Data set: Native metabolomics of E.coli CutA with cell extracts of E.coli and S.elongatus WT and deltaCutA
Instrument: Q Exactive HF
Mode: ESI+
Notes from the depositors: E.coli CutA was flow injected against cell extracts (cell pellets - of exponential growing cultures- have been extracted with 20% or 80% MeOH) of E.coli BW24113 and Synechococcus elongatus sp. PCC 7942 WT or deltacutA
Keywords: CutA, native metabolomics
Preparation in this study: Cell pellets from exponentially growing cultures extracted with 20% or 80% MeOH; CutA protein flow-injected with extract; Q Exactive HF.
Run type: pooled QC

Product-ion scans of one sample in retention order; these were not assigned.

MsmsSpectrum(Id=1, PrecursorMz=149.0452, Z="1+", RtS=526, peakList={50.000: 20, 65.039: 26, 73.047: 59, 75.027: 56, 91.058: 100, 93.037: 70, 93.071: 34, 121.029: 67, 121.039: 38, 149.045: 71})

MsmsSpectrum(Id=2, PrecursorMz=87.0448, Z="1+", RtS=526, peakList={53.003: 5, 55.055: 6, 56.966: 30, 59.050: 16, 69.034: 3, 69.071: 72, 75.066: 3, 84.016: 6, 87.045: 100})

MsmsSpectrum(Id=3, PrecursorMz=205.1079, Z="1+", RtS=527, peakList={137.009: 2, 149.024: 2, 153.004: 11, 155.019: 24, 157.000: 1, 171.014: 100, 179.056: 1, 181.070: 1, 194.030: 3, 197.066: 19})

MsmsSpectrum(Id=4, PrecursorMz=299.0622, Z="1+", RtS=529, peakList={221.030: 26, 260.103: 6, 283.031: 19, 285.026: 14, 299.063: 100})

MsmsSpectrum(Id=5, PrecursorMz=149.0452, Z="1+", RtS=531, peakList={65.040: 22, 73.047: 47, 75.027: 32, 91.058: 100, 93.037: 49, 93.070: 24, 99.122: 22, 121.029: 60, 126.080: 20, 149.045: 69})

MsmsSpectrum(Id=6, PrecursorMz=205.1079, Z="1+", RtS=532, peakList={137.009: 2, 153.004: 11, 155.019: 24, 171.014: 100, 172.994: 1, 178.035: 1, 179.056: 2, 181.071: 2, 194.031: 3, 197.066: 21})

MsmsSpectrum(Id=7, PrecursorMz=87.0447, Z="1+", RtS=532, peakList={53.003: 4, 55.055: 5, 56.966: 32, 59.050: 22, 69.071: 73, 75.010: 4, 84.016: 10, 87.045: 100})

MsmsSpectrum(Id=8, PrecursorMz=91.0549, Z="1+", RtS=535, peakList={57.936: 13, 65.039: 21, 73.047: 5, 86.001: 5, 88.005: 33, 89.003: 24, 91.055: 100})

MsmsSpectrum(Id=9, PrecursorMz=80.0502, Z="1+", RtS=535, peakList={53.003: 56, 53.998: 13, 70.891: 4, 80.050: 100})

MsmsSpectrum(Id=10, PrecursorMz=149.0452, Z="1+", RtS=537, peakList={73.048: 41, 75.027: 41, 80.087: 16, 91.058: 100, 93.037: 52, 93.070: 20, 121.029: 46, 149.045: 88})

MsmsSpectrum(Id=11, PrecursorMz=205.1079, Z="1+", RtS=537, peakList={137.009: 3, 153.004: 9, 155.019: 22, 156.999: 1, 171.014: 100, 179.055: 2, 181.072: 2, 194.030: 2, 197.066: 19})

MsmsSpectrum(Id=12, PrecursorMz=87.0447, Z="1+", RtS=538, peakList={53.003: 5, 55.055: 6, 56.930: 3, 56.966: 41, 59.050: 17, 69.071: 83, 84.016: 5, 87.045: 100})

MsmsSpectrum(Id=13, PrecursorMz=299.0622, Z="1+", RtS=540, peakList={73.048: 8, 131.169: 5, 220.012: 21, 220.037: 12, 255.247: 7, 281.053: 7, 283.031: 17, 285.029: 14, 299.062: 100})

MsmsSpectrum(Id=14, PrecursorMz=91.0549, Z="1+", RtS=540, peakList={51.078: 4, 57.936: 16, 59.931: 5, 65.039: 16, 73.048: 6, 81.894: 4, 88.005: 40, 89.003: 22, 91.055: 100})

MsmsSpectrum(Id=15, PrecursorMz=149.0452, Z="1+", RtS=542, peakList={73.048: 31, 75.027: 32, 91.058: 100, 93.038: 43, 101.881: 18, 111.018: 16, 121.029: 41, 137.830: 16, 149.045: 59})

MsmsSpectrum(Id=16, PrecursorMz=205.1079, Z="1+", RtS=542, peakList={137.009: 2, 153.004: 12, 155.019: 24, 171.014: 100, 172.993: 1, 178.036: 1, 179.056: 3, 181.071: 2, 194.031: 3, 197.066: 19})

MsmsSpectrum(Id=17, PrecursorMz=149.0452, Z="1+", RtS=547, peakList={61.020: 16, 73.048: 41, 75.027: 22, 91.058: 100, 93.037: 55, 121.029: 60, 149.045: 55})

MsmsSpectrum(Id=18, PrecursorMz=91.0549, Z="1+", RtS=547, peakList={56.966: 4, 57.936: 7, 59.931: 7, 65.039: 23, 73.047: 5, 73.972: 4, 88.005: 38, 89.002: 33, 91.055: 100})

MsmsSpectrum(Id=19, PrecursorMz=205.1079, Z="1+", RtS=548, peakList={137.009: 2, 153.004: 11, 155.019: 22, 156.999: 2, 171.014: 100, 179.056: 2, 181.072: 2, 194.031: 2, 197.067: 18})

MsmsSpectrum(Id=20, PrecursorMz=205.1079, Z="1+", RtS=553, peakList={137.009: 2, 139.025: 1, 153.004: 10, 155.019: 24, 171.014: 100, 179.056: 2, 181.071: 3, 194.031: 3, 197.066: 19})

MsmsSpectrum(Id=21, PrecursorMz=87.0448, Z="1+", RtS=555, peakList={53.003: 6, 55.055: 7, 56.966: 30, 59.050: 22, 67.055: 3, 69.071: 81, 75.011: 4, 84.016: 6, 87.045: 100})

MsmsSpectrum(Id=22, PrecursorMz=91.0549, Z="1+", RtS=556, peakList={57.936: 10, 59.931: 7, 65.039: 18, 88.005: 28, 89.002: 23, 91.055: 100})

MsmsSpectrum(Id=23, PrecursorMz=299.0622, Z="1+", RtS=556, peakList={73.048: 6, 76.023: 6, 91.058: 9, 128.152: 5, 221.128: 13, 221.155: 19, 283.031: 22, 285.030: 10, 299.062: 100})

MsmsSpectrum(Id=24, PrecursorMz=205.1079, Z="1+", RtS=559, peakList={137.009: 1, 139.024: 1, 149.024: 1, 153.004: 10, 155.019: 22, 157.000: 1, 171.014: 100, 178.035: 1, 179.056: 1, 181.072: 2, 194.031: 3, 197.066: 19})

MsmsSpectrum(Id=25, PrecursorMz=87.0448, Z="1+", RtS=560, peakList={53.003: 5, 55.055: 8, 56.966: 29, 59.050: 22, 69.071: 82, 84.016: 3, 87.045: 100})

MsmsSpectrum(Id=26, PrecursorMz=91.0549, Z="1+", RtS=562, peakList={57.936: 8, 59.931: 4, 65.040: 18, 88.005: 29, 89.003: 16, 91.055: 100})

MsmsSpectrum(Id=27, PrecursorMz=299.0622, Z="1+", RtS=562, peakList={58.921: 7, 68.090: 5, 85.997: 7, 91.058: 6, 105.053: 6, 155.813: 6, 210.784: 7, 221.141: 30, 281.052: 12, 283.030: 19, 285.028: 11, 299.062: 100})

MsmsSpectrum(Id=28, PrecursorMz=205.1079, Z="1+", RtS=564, peakList={137.009: 2, 153.004: 11, 155.019: 24, 156.999: 1, 171.014: 100, 179.056: 2, 181.072: 2, 194.030: 3, 197.066: 18})

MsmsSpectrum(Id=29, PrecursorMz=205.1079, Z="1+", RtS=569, peakList={137.009: 2, 153.004: 11, 155.019: 24, 156.999: 1, 171.014: 100, 172.994: 1, 179.056: 2, 181.071: 3, 194.031: 3, 197.066: 20, 197.087: 1})

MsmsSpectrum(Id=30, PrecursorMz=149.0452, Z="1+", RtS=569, peakList={73.047: 33, 75.027: 31, 91.058: 100, 93.037: 48, 121.029: 66, 121.039: 29, 121.065: 19, 149.045: 71})

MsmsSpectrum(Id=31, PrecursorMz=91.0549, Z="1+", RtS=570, peakList={57.936: 12, 59.931: 8, 65.039: 14, 73.048: 4, 88.005: 31, 89.002: 18, 91.055: 100})

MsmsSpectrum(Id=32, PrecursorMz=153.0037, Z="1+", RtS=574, peakList={62.948: 50, 107.086: 100, 117.953: 53, 121.028: 78, 125.096: 68})

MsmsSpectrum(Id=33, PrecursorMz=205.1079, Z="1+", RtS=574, peakList={137.009: 2, 153.004: 10, 155.019: 23, 156.999: 1, 171.014: 100, 178.035: 1, 179.056: 2, 181.072: 2, 194.031: 4, 197.066: 21, 197.087: 1})

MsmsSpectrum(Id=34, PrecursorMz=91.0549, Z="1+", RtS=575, peakList={57.935: 13, 59.931: 8, 65.039: 17, 72.938: 4, 73.048: 7, 88.005: 33, 89.002: 19, 91.055: 100})

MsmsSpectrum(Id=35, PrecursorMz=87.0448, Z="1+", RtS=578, peakList={50.052: 3, 53.003: 3, 55.055: 4, 55.083: 3, 56.966: 24, 59.050: 12, 69.034: 3, 69.071: 67, 84.016: 3, 87.045: 100})

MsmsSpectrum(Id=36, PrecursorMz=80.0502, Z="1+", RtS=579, peakList={51.897: 4, 53.003: 50, 53.998: 11, 80.050: 100})

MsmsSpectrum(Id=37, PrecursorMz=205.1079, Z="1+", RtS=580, peakList={137.009: 2, 153.004: 11, 155.019: 22, 156.999: 1, 171.014: 100, 178.035: 1, 179.056: 2, 181.072: 3, 194.031: 3, 197.066: 19})

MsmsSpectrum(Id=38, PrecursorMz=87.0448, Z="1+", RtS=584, peakList={53.003: 4, 55.055: 6, 56.966: 25, 59.050: 15, 61.987: 3, 69.071: 72, 75.010: 4, 87.045: 100})

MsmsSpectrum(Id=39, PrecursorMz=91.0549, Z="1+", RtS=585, peakList={56.965: 5, 57.936: 10, 59.931: 6, 65.039: 15, 73.047: 4, 88.005: 34, 89.002: 16, 91.055: 100})

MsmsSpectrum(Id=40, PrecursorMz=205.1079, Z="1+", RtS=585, peakList={137.008: 2, 153.004: 10, 155.019: 23, 171.014: 100, 178.036: 1, 179.056: 1, 181.072: 2, 194.030: 2, 197.066: 19})

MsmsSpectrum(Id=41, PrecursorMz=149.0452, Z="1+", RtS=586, peakList={73.048: 58, 75.027: 47, 91.058: 100, 93.037: 71, 98.985: 17, 121.029: 58, 149.045: 54})

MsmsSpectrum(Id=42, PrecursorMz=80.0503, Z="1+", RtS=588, peakList={53.003: 61, 53.998: 10, 59.788: 5, 73.243: 5, 80.050: 100})

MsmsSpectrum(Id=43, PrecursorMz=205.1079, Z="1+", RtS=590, peakList={137.009: 2, 153.004: 10, 155.019: 23, 156.999: 1, 171.014: 100, 172.993: 1, 178.035: 1, 179.055: 2, 181.071: 2, 194.030: 3, 197.066: 20})

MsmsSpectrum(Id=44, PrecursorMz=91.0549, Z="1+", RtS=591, peakList={56.965: 4, 57.936: 11, 59.931: 6, 65.039: 12, 68.908: 4, 88.005: 27, 89.002: 21, 91.055: 100})

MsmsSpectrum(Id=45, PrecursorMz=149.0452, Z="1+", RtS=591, peakList={73.047: 48, 75.027: 35, 81.965: 16, 91.058: 100, 92.103: 18, 93.037: 52, 93.941: 16, 121.029: 38, 136.002: 20, 149.045: 74})

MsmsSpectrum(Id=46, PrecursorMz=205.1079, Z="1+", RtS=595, peakList={137.009: 2, 153.004: 10, 155.019: 23, 156.999: 1, 171.014: 100, 178.035: 1, 179.057: 2, 181.072: 2, 194.030: 3, 197.066: 19})

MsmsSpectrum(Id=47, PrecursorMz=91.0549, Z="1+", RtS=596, peakList={51.042: 4, 56.966: 4, 57.936: 12, 59.931: 6, 65.039: 26, 73.047: 5, 85.879: 4, 88.005: 38, 89.002: 20, 91.055: 100})

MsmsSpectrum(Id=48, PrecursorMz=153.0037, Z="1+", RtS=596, peakList={69.070: 70, 107.086: 100, 109.102: 68, 153.003: 64})

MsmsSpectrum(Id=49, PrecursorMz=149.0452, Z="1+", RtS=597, peakList={65.039: 25, 73.047: 48, 75.027: 41, 91.058: 100, 93.037: 51, 114.073: 18, 121.028: 49, 149.046: 81})

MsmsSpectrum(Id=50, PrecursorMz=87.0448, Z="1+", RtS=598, peakList={53.003: 6, 55.055: 6, 56.966: 30, 59.050: 13, 69.034: 3, 69.071: 79, 84.015: 4, 87.045: 100})

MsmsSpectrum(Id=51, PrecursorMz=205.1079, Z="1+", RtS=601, peakList={137.009: 2, 153.004: 11, 155.019: 22, 156.998: 1, 171.014: 100, 178.035: 1, 179.056: 2, 181.072: 2, 194.030: 3, 197.066: 20})

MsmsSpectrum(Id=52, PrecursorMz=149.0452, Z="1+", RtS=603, peakList={59.920: 21, 73.047: 64, 75.027: 37, 79.054: 19, 91.058: 100, 93.037: 44, 121.029: 71, 126.988: 21, 149.045: 87})

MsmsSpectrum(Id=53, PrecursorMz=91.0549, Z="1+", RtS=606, peakList={57.936: 10, 65.039: 18, 73.047: 5, 88.005: 41, 89.003: 22, 91.055: 100})

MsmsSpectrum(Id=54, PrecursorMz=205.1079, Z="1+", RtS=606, peakList={137.009: 2, 153.004: 12, 155.019: 25, 156.999: 2, 171.014: 100, 178.035: 1, 179.056: 2, 181.071: 2, 194.030: 3, 197.066: 20})

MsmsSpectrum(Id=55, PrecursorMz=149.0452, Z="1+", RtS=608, peakList={73.048: 56, 75.027: 29, 91.058: 100, 93.037: 59, 93.070: 29, 121.029: 53, 149.045: 64})

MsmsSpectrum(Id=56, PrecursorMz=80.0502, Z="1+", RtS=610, peakList={53.003: 59, 53.998: 12, 63.088: 4, 80.050: 100})

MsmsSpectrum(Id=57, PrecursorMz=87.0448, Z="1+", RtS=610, peakList={53.003: 6, 55.055: 3, 56.966: 29, 59.050: 14, 69.071: 75, 84.016: 4, 87.045: 100})

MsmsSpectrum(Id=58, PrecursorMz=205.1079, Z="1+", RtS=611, peakList={137.009: 2, 153.004: 10, 155.019: 24, 156.998: 1, 171.014: 100, 179.056: 2, 181.071: 3, 194.030: 3, 197.066: 19})

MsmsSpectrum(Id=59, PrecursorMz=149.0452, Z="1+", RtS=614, peakList={73.048: 61, 75.027: 29, 91.058: 100, 93.037: 52, 121.029: 65, 149.045: 85})

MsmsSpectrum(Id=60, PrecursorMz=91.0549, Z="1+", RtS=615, peakList={57.936: 10, 59.931: 8, 64.027: 4, 65.039: 25, 88.005: 37, 89.003: 21, 91.055: 100})
